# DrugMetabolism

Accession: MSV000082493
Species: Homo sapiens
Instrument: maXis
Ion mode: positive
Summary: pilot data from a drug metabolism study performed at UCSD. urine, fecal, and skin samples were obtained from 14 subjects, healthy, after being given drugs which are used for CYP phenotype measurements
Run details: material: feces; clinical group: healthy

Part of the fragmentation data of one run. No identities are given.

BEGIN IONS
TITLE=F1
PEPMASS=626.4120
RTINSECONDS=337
626.409 14
624.033 21
623.419 3
623.034 100
622.931 3
622.027 5
559.026 3
541.011 5
479.001 2
END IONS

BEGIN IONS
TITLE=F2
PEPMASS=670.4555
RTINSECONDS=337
670.452 100
668.513 10
668.124 9
667.909 6
667.776 14
667.594 5
667.502 11
667.436 7
663.908 11
659.331 5
645.141 5
644.568 5
622.422 5
618.302 5
599.173 4
532.810 8
449.102 6
407.205 6
385.230 4
371.266 4
360.259 5
359.031 5
350.273 4
337.116 5
319.125 5
289.159 5
186.124 6
158.988 4
END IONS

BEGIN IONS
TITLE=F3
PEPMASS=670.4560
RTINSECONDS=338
670.457 100
668.890 5
668.280 3
668.119 6
667.960 4
667.470 10
667.411 7
659.466 4
650.012 3
647.948 3
635.444 4
627.277 3
592.166 3
562.374 3
505.198 3
483.362 3
420.332 4
399.194 3
394.302 3
355.058 3
247.823 5
244.158 4
225.072 4
147.119 3
117.083 4
101.093 3
87.039 3
81.028 5
END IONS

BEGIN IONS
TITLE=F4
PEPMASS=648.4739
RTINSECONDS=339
626.174 3
466.348 3
428.371 3
425.305 3
368.288 4
339.111 4
338.112 10
337.105 100
329.750 3
291.213 6
263.231 4
251.185 3
234.174 4
233.173 17
224.171 5
204.155 8
175.129 18
166.142 5
166.124 13
157.121 5
137.103 13
117.088 13
115.074 13
108.091 4
108.082 3
99.077 3
99.064 3
87.041 7
END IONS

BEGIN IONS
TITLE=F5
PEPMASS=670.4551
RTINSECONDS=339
670.457 100
668.490 7
668.104 2
667.561 3
667.503 3
667.449 5
667.375 2
660.462 2
659.464 2
647.599 2
644.581 3
551.548 2
516.509 2
485.219 2
479.064 2
415.213 2
369.347 2
361.013 2
352.808 3
332.201 2
302.209 2
267.068 2
203.102 2
197.001 2
185.036 2
178.074 2
173.131 2
81.026 4
END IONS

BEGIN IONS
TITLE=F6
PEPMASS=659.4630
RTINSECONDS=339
657.474 9
621.416 17
564.393 8
563.378 9
505.337 21
448.291 8
447.298 34
445.278 9
444.831 8
389.249 25
371.240 9
337.103 8
331.213 14
302.204 16
273.184 24
244.166 40
243.156 13
233.171 12
215.145 54
186.122 100
185.116 8
175.132 42
159.137 10
157.099 18
117.089 46
101.091 14
99.075 16
81.027 13
END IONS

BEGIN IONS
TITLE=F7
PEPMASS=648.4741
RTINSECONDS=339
645.490 5
645.441 4
465.341 4
425.303 5
367.278 4
367.227 3
349.260 4
338.108 19
337.104 100
309.238 3
291.218 8
290.207 3
262.192 9
233.171 12
217.172 3
205.149 4
204.150 15
195.148 4
175.129 21
166.126 8
157.120 6
137.102 5
117.087 25
115.074 3
108.083 18
101.092 7
99.077 3
87.039 6
END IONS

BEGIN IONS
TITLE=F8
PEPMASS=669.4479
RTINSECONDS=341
669.445 100
667.885 10
667.787 27
667.544 11
667.454 31
666.411 8
659.946 7
645.242 7
644.568 14
643.597 13
625.286 6
589.230 7
578.601 7
547.749 7
543.318 6
496.810 9
418.282 6
410.357 6
391.302 9
385.219 6
371.193 13
358.279 7
336.775 6
311.293 8
285.272 9
257.064 6
215.164 6
186.124 8
END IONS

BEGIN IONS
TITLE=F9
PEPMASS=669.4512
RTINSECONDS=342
669.451 100
667.779 14
667.439 15
666.729 6
666.505 15
666.464 10
663.931 7
645.592 9
644.603 12
643.587 17
617.387 8
507.278 6
483.399 7
483.263 8
460.237 10
438.275 8
392.308 9
390.278 8
372.773 7
370.817 6
359.169 8
355.263 6
311.294 8
280.169 6
189.129 9
187.111 6
121.099 9
87.040 6
END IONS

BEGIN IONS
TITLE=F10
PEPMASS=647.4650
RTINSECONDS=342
647.457 5
645.502 9
644.590 14
644.481 5
644.413 13
641.419 5
637.931 7
501.246 5
483.518 5
348.827 6
338.107 17
337.105 100
297.143 5
291.217 9
280.179 5
253.170 5
236.928 5
233.174 10
227.060 5
204.151 10
175.131 21
166.126 6
137.097 9
135.098 5
117.087 13
115.071 6
101.093 5
81.029 5
END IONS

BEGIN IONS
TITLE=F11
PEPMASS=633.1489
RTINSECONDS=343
633.149 100
631.400 2
630.895 4
630.380 5
605.435 2
450.265 2
447.113 3
446.128 3
375.098 2
374.101 2
373.096 13
372.104 7
371.098 6
359.062 3
357.065 4
356.068 5
355.071 2
349.259 2
327.677 2
301.060 3
299.077 2
297.080 3
285.006 3
215.132 2
175.132 5
137.099 2
117.088 2
87.044 2
END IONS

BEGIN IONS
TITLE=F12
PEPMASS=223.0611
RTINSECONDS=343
223.062 100
211.002 9
208.095 7
207.027 57
206.994 11
206.948 7
201.965 7
200.966 18
191.007 13
182.961 12
162.953 10
109.100 16
97.048 9
END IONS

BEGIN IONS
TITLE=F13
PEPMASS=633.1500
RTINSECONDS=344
633.149 100
631.220 2
630.893 2
630.440 2
630.386 4
446.117 2
431.096 2
374.099 2
373.094 6
372.106 3
371.105 4
361.024 2
357.070 6
356.073 2
316.136 1
300.069 2
299.077 3
285.008 1
225.059 2
224.170 2
224.060 2
223.054 4
207.035 2
175.130 2
137.106 5
108.082 2
99.077 2
87.041 2
END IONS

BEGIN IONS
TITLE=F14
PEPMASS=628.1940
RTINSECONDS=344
625.309 7
625.031 23
447.129 14
446.104 7
445.128 20
429.085 8
416.087 7
373.089 23
372.103 56
371.100 100
359.031 10
357.065 14
356.068 28
355.069 95
300.059 7
299.064 34
298.079 11
297.079 17
281.048 12
267.004 9
225.039 12
224.988 6
224.069 13
224.042 6
223.064 55
207.030 7
179.917 6
167.051 7
END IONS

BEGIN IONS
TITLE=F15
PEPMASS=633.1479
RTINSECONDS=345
633.150 100
631.507 3
630.889 3
630.373 7
629.475 3
622.465 4
592.047 3
450.238 3
373.096 7
372.804 3
372.106 3
371.095 7
356.070 6
338.113 3
299.084 3
287.004 2
233.174 12
224.058 4
195.066 3
175.135 5
175.120 3
166.123 5
157.120 4
117.096 4
115.073 6
108.081 5
101.092 4
87.041 3
END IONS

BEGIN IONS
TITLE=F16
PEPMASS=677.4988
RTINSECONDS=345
675.493 9
674.492 9
674.426 28
623.801 11
606.427 8
591.885 11
471.938 10
408.301 10
399.278 10
366.141 30
365.138 100
363.103 9
349.754 9
347.239 14
338.128 21
337.104 61
333.171 8
320.225 8
309.159 12
291.213 16
233.174 50
209.042 14
204.152 18
175.129 69
137.109 16
117.088 27
108.079 10
99.074 29
END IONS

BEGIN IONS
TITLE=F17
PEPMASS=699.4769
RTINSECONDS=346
699.476 100
697.484 6
696.920 5
679.454 2
666.610 2
661.353 2
564.384 2
534.372 2
503.329 2
495.309 2
461.217 2
447.776 2
421.233 2
399.367 3
384.326 2
370.311 2
349.124 2
338.103 2
337.097 4
325.146 3
306.278 3
296.141 2
295.013 3
288.185 2
273.697 3
195.065 3
139.099 3
81.028 4
END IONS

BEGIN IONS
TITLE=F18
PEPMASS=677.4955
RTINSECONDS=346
674.867 9
674.488 11
463.330 9
425.320 15
367.257 8
366.137 26
365.230 14
365.134 82
349.251 9
338.107 8
337.106 32
291.211 15
262.193 23
233.172 52
204.151 32
175.132 100
166.128 21
159.144 8
157.121 21
146.106 9
137.105 46
130.095 9
118.088 10
117.087 78
115.070 9
108.084 20
99.076 28
87.039 22
END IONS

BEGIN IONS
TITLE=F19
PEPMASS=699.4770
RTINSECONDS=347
699.476 100
697.970 2
697.430 2
697.383 2
697.003 2
696.895 1
696.450 3
695.944 1
689.513 1
688.985 1
661.701 1
649.799 3
564.366 2
529.043 1
527.297 1
462.151 1
447.304 1
353.251 1
351.239 2
317.314 1
303.255 2
302.208 5
257.027 1
244.171 2
233.176 1
215.099 2
186.122 3
99.078 2
END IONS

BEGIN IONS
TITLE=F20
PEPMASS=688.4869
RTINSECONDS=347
688.479 24
686.453 20
685.436 19
679.455 24
563.376 27
505.337 30
503.319 17
447.294 23
390.250 19
389.255 31
371.236 18
302.715 19
302.211 32
274.193 16
273.188 66
272.178 18
244.164 47
233.175 51
215.142 62
214.139 31
186.123 90
185.113 19
175.130 42
157.121 26
157.102 56
117.088 100
115.072 34
81.027 36
END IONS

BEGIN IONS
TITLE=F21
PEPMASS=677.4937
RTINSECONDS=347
677.489 11
599.432 10
483.361 11
425.312 12
407.282 13
366.131 29
365.135 91
347.244 10
338.103 15
337.105 100
291.217 38
271.701 11
262.203 12
234.172 22
233.172 80
205.160 13
204.155 66
195.147 12
175.131 100
166.125 28
159.136 10
137.107 78
118.092 13
117.087 44
115.069 12
108.080 59
99.076 9
87.038 10
END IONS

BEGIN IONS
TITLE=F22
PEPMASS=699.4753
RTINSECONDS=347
699.476 100
697.485 3
696.995 3
696.486 3
696.420 2
679.552 1
662.464 2
547.268 2
516.269 2
504.291 2
501.372 2
498.983 2
473.293 2
445.287 2
432.989 2
404.657 2
401.236 2
389.264 2
337.107 2
320.187 2
302.200 2
233.171 3
186.123 2
157.119 2
157.098 2
133.088 2
99.076 1
88.044 2
END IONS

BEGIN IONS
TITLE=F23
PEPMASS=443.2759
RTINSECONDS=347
443.279 89
441.370 100
441.219 5
440.346 3
429.328 4
416.247 3
412.203 4
399.318 4
389.412 3
383.188 5
359.039 5
325.301 5
288.230 4
287.228 6
285.223 3
259.239 5
229.065 6
218.155 3
217.176 5
205.193 4
202.148 5
198.164 5
165.088 8
163.070 5
145.099 4
117.960 7
97.097 4
END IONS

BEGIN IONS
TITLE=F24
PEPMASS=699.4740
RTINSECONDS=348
699.476 100
697.500 4
696.926 4
696.502 4
696.418 2
664.427 2
659.077 2
549.741 2
513.105 2
481.172 2
392.747 2
340.236 2
337.102 2
331.221 2
329.241 2
306.281 2
273.198 2
264.172 2
244.169 5
233.168 2
215.144 2
207.105 2
175.135 3
175.069 2
137.053 2
118.082 2
115.072 3
99.084 2
END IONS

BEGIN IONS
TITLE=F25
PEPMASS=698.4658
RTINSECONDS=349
698.470 100
696.489 15
696.419 9
695.414 9
695.373 10
688.468 7
679.467 8
620.350 8
607.329 8
576.633 9
505.338 8
478.751 7
470.323 8
441.685 13
420.165 9
404.256 9
392.817 9
369.274 8
363.256 8
337.133 8
337.101 18
285.203 12
224.113 9
186.123 11
184.888 11
175.099 7
167.105 11
115.072 16
END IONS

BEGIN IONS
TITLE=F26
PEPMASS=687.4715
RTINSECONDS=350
685.945 17
685.667 13
685.446 42
684.959 70
684.451 100
679.477 11
644.606 11
621.411 11
619.402 14
563.382 12
505.350 16
503.313 14
445.266 12
355.260 31
301.223 13
292.198 10
244.157 21
244.089 16
214.141 25
193.156 15
186.124 45
185.105 12
177.107 10
166.125 16
157.122 14
156.088 13
115.069 11
101.091 14
END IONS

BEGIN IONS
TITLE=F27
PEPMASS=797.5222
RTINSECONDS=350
797.519 100
795.618 9
795.542 14
795.462 10
751.516 9
713.004 9
673.010 8
643.276 8
641.904 10
581.371 8
573.319 8
519.288 9
485.371 8
481.368 8
475.186 9
473.175 8
445.309 11
423.189 8
417.083 8
365.127 10
337.257 9
337.128 9
266.842 14
151.142 8
149.051 8
116.074 9
108.082 13
85.103 11
END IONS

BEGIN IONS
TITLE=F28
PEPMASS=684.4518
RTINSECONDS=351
684.453 100
682.527 7
681.423 11
681.310 8
661.922 8
645.578 8
633.426 6
564.367 7
513.815 8
442.329 7
367.135 11
365.138 8
350.771 7
343.215 6
337.102 7
331.300 7
327.185 6
323.082 9
297.025 9
244.159 6
235.158 8
229.140 8
221.007 7
215.142 7
197.088 7
175.126 7
160.115 6
159.138 6
END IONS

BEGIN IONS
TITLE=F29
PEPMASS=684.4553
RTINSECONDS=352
684.449 100
681.458 10
681.419 7
665.243 7
661.459 7
648.587 9
638.981 9
606.610 7
603.133 7
554.381 8
515.822 8
453.050 7
383.202 7
365.131 11
346.255 7
338.105 7
337.143 11
337.100 14
335.076 10
305.191 9
285.008 6
272.175 10
225.113 7
185.120 7
162.970 7
156.093 10
124.086 9
117.084 12
END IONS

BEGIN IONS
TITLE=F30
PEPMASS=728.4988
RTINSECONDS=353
728.496 100
726.522 4
725.473 2
686.434 2
685.443 3
677.553 3
662.771 2
621.398 2
604.351 3
587.472 2
563.908 2
563.388 2
447.294 3
389.255 3
338.113 7
337.105 32
303.205 3
273.180 2
244.164 5
233.176 2
207.100 2
177.108 2
175.131 4
157.125 2
115.071 3
101.093 2
87.038 3
83.088 3
END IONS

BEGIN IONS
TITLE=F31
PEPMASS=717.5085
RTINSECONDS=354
715.560 21
680.468 16
679.449 21
621.396 22
563.377 20
506.332 20
505.336 34
448.293 32
447.288 18
445.275 16
417.276 16
389.248 61
331.199 16
302.205 19
291.219 20
273.183 39
263.196 15
244.166 50
233.174 51
215.144 100
214.137 19
186.120 70
175.132 44
157.118 19
157.100 21
117.087 45
115.068 24
81.027 27
END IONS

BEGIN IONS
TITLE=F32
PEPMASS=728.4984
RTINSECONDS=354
728.496 100
726.522 5
726.010 5
717.995 3
680.474 2
589.452 2
505.316 2
447.296 4
427.292 2
414.301 3
389.286 2
389.250 2
369.254 2
338.113 4
337.106 3
332.243 2
317.892 3
302.719 2
302.206 2
273.175 3
244.165 2
234.830 2
224.171 2
195.145 2
186.122 4
175.130 4
137.103 3
117.089 2
END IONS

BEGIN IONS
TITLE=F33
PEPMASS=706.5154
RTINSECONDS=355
541.398 10
523.014 11
483.353 12
405.289 10
401.289 11
368.273 12
367.265 16
366.143 20
365.135 40
349.250 14
309.233 28
291.215 39
282.219 10
262.192 42
251.182 14
233.172 54
231.155 12
204.154 100
195.146 17
175.131 85
166.125 31
157.118 20
137.104 48
117.086 56
115.068 33
108.083 49
99.074 21
97.063 10
END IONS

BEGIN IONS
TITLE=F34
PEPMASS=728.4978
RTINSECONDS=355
728.494 100
726.496 3
685.445 2
679.465 3
621.417 3
611.225 2
563.394 4
543.899 2
505.334 2
456.324 2
415.318 5
414.306 4
389.253 3
340.268 2
302.200 5
279.223 2
252.187 3
244.163 3
234.828 2
233.192 2
196.139 3
191.897 2
177.117 2
175.129 2
157.117 2
137.106 7
117.086 4
101.092 4
END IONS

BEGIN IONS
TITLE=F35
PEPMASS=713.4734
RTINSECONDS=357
713.476 100
711.503 10
710.460 27
627.895 10
621.440 16
563.364 12
505.337 15
448.300 13
447.293 16
389.266 12
302.204 16
291.218 11
274.190 12
273.186 20
272.174 11
264.188 20
262.175 13
244.171 22
243.157 28
215.143 28
214.136 19
186.125 37
185.115 31
157.096 9
117.083 29
115.068 13
87.037 9
81.027 11
END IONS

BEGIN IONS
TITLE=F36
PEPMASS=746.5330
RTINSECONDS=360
744.844 100
744.443 17
680.511 17
679.464 18
622.413 20
621.434 41
447.292 19
445.267 18
429.291 19
417.282 17
390.263 23
349.280 23
331.222 24
302.214 20
273.189 63
270.702 18
255.152 20
244.160 21
235.154 28
233.178 35
215.142 30
198.110 17
175.133 31
157.100 56
117.090 28
101.089 27
99.077 18
81.030 32
END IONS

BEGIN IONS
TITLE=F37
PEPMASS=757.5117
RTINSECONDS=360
757.518 100
755.135 3
755.063 8
754.560 5
754.492 10
754.465 10
753.497 13
727.807 5
675.539 6
675.418 3
551.261 5
464.293 4
445.257 3
443.210 3
429.218 4
423.285 5
418.783 4
399.020 4
389.263 4
367.111 4
338.105 6
286.849 6
234.170 3
233.170 8
176.135 6
117.955 3
117.086 3
88.043 4
END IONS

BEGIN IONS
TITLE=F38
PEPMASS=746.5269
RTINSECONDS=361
744.838 100
680.467 10
679.451 24
621.412 14
505.322 11
476.839 19
467.814 10
465.349 14
447.306 21
389.258 24
360.254 17
360.026 14
337.102 19
331.731 18
331.230 13
302.705 12
302.209 32
273.187 27
255.156 12
253.170 10
244.169 26
233.176 17
215.148 40
186.122 47
161.095 10
157.097 13
117.088 39
99.079 12
END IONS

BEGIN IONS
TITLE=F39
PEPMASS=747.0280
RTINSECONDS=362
745.516 79
745.177 56
744.850 61
737.504 16
679.461 21
621.416 25
561.366 17
505.327 18
447.300 21
418.291 20
398.273 15
389.250 29
360.251 21
331.220 29
302.207 58
273.186 56
272.175 22
244.164 75
243.159 22
235.164 23
233.171 33
215.144 100
186.121 67
185.115 38
175.134 59
157.100 35
117.087 37
99.077 28
END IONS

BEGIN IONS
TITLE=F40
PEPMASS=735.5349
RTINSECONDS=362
732.056 9
467.309 23
425.309 15
367.256 10
349.257 27
337.103 14
292.215 14
291.716 11
291.215 36
262.202 27
233.174 37
224.169 14
215.158 10
204.152 34
195.146 13
176.132 12
175.132 100
166.125 19
158.125 10
157.120 10
146.104 13
137.106 28
117.089 68
115.072 28
108.082 75
101.092 9
99.076 9
87.042 14
END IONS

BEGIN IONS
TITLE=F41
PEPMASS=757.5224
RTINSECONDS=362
757.517 100
755.024 8
754.783 2
754.519 4
753.979 2
753.485 3
746.535 2
736.614 2
654.889 3
534.876 2
525.324 2
506.887 2
473.040 2
406.362 2
389.253 2
377.253 3
349.259 3
345.235 3
337.093 2
297.917 3
291.218 2
233.172 2
215.146 5
199.026 2
186.125 2
117.084 5
101.091 2
99.074 2
END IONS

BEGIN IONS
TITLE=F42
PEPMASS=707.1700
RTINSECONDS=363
707.170 100
704.193 2
669.212 2
448.071 2
447.131 5
432.084 2
431.108 3
431.078 4
373.098 6
372.101 4
371.100 9
365.134 3
359.057 3
359.025 4
358.061 2
357.065 7
356.073 2
355.085 2
355.056 2
297.085 3
286.010 2
282.049 2
281.050 3
233.174 2
226.045 2
223.059 2
175.128 2
167.054 2
END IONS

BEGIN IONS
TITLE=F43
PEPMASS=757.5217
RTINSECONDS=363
757.518 100
755.026 7
754.499 6
750.870 2
750.709 3
737.499 2
722.447 2
721.086 3
658.848 2
633.470 2
621.413 3
576.118 6
534.418 2
521.061 2
441.244 2
337.104 8
331.224 3
322.194 2
302.208 4
262.191 2
244.221 2
243.154 2
215.147 2
186.094 3
159.129 2
157.101 3
117.085 3
81.032 3
END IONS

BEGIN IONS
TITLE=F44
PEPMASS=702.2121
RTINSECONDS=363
700.440 12
447.120 25
446.116 13
445.119 62
431.081 18
430.096 24
429.091 61
374.090 16
373.104 36
372.105 21
371.098 94
365.133 14
361.027 14
359.024 21
356.074 58
355.069 100
342.017 13
337.104 15
336.781 13
300.061 29
299.062 54
298.078 19
297.079 45
285.012 14
281.050 25
225.039 37
223.063 74
175.133 16
END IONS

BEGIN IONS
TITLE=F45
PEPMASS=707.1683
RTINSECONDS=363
707.168 100
687.497 3
672.431 3
630.893 4
626.884 3
593.656 3
554.938 3
510.360 3
504.065 3
447.110 4
430.089 3
391.318 3
390.247 3
373.100 7
372.101 6
371.094 12
366.142 4
365.138 13
361.032 4
358.066 4
357.069 4
355.065 4
285.008 3
223.059 3
222.134 3
219.001 3
175.132 3
101.056 5
END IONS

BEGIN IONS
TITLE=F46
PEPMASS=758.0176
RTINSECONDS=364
758.021 100
756.510 36
756.059 4
755.519 3
755.040 2
754.498 5
752.720 2
750.444 2
746.502 2
720.709 2
716.396 2
707.612 2
702.763 2
697.515 2
663.029 2
424.293 2
407.321 2
364.236 2
337.111 5
302.706 2
291.211 3
273.172 2
235.156 2
217.176 2
185.114 2
175.130 4
166.126 2
117.088 3
END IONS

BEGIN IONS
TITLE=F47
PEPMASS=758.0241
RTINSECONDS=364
758.022 100
756.511 51
755.987 4
755.732 4
755.555 15
754.629 3
754.504 4
743.262 3
737.544 3
607.948 5
563.389 4
537.524 3
481.233 4
447.337 4
447.290 4
338.106 3
337.106 4
305.875 3
302.734 3
293.206 4
248.920 3
233.175 3
186.125 3
166.126 3
159.136 3
159.046 4
151.077 3
146.963 3
END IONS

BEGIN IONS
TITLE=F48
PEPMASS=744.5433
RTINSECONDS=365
742.996 47
742.498 63
679.457 27
619.413 19
563.377 20
505.338 29
445.275 17
429.293 17
389.250 24
360.247 18
302.209 16
301.198 24
299.061 15
291.217 33
273.185 15
244.161 40
243.157 17
215.143 41
214.133 16
186.123 100
185.115 24
175.128 20
157.122 16
157.098 15
156.088 16
117.087 16
101.090 24
99.077 27
END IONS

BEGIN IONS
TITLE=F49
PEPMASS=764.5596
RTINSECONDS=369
650.423 10
505.344 14
494.859 10
483.351 23
465.341 16
349.262 24
303.022 10
291.722 18
291.217 16
262.198 19
233.175 100
231.159 12
224.163 10
205.133 10
204.151 19
195.145 16
181.084 15
175.133 71
166.125 24
159.134 16
157.111 13
146.107 14
137.104 28
119.104 10
117.089 56
115.068 10
101.092 14
99.079 13
END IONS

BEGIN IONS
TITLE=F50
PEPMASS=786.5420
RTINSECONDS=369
786.534 100
784.521 14
783.877 26
783.587 7
783.438 7
783.282 6
781.581 9
723.523 6
705.193 10
674.807 8
449.150 6
401.022 8
376.282 8
367.170 6
349.271 10
302.197 7
273.179 7
254.890 8
253.847 7
244.163 16
235.170 6
186.122 8
179.073 7
177.112 8
177.065 6
115.070 6
101.092 6
99.072 6
END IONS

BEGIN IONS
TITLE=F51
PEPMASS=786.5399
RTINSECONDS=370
786.541 100
784.551 4
784.201 3
784.068 8
783.856 4
783.524 4
783.177 4
741.989 3
737.548 2
720.004 2
549.052 3
515.948 3
453.379 2
449.301 3
437.042 3
365.133 2
337.107 3
331.233 2
283.272 3
281.097 4
267.974 3
231.067 3
215.170 3
215.146 2
195.152 3
172.989 2
159.098 3
81.066 3
END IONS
